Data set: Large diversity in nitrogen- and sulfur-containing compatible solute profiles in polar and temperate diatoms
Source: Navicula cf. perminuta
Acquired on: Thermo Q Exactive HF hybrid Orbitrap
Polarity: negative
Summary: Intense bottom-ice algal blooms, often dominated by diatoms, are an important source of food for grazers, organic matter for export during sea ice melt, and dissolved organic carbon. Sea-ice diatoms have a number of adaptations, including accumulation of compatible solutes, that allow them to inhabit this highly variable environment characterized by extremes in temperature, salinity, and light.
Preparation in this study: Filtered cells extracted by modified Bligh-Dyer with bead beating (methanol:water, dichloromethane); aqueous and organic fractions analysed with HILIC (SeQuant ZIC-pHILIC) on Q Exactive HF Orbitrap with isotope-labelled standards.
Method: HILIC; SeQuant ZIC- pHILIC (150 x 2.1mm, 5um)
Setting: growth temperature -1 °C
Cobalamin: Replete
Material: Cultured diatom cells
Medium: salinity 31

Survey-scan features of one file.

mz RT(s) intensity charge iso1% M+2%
61.017 269 4.6e5 - - -
114.935 271 4.7e5 - - -
78.918 271 9.6e4 - - -
214.080 273 2.5e5 - - -
61.036 278 2.6e5 - - -
146.024 278 9.9e4 - - -
89.023 279 4.5e5 - - -
118.040 279 2.5e5 - - -
130.040 279 1.9e5 - - -
112.998 279 1.3e5 - - -
80.916 279 9.9e4 - - -
112.039 279 7.8e4 - - -
132.056 279 6.1e5 - - -
65.013 279 5.5e5 - - -
145.051 279 5.4e5 - - -
114.935 279 5.0e5 - - -
105.045 279 3.6e5 - - -
120.056 279 3.3e5 - - -
163.062 279 2.7e5 - - -
136.051 279 2.5e5 - - -
148.051 279 2.4e5 - - -
121.051 279 2.3e5 - - -
131.035 279 1.9e5 - - -
171.067 279 1.8e5 - - -
239.140 279 1.1e5 - - -
61.010 281 1.4e5 - - -
217.108 281 9.7e4 - - -
61.017 283 4.1e5 - - -
61.010 284 1.7e5 - - -
72.992 284 1.1e5 - - -
60.947 285 2.5e5 - - -
114.935 286 5.4e5 - - -
339.904 286 2.5e5 - - -
227.445 286 2.2e5 - - -
60.974 286 1.6e5 - - -
323.173 286 1.0e5 - - -
82.029 287 3.0e5 - - -
135.944 287 2.6e5 - - -
96.056 287 1.7e5 - - -
163.062 287 1.5e5 - - -
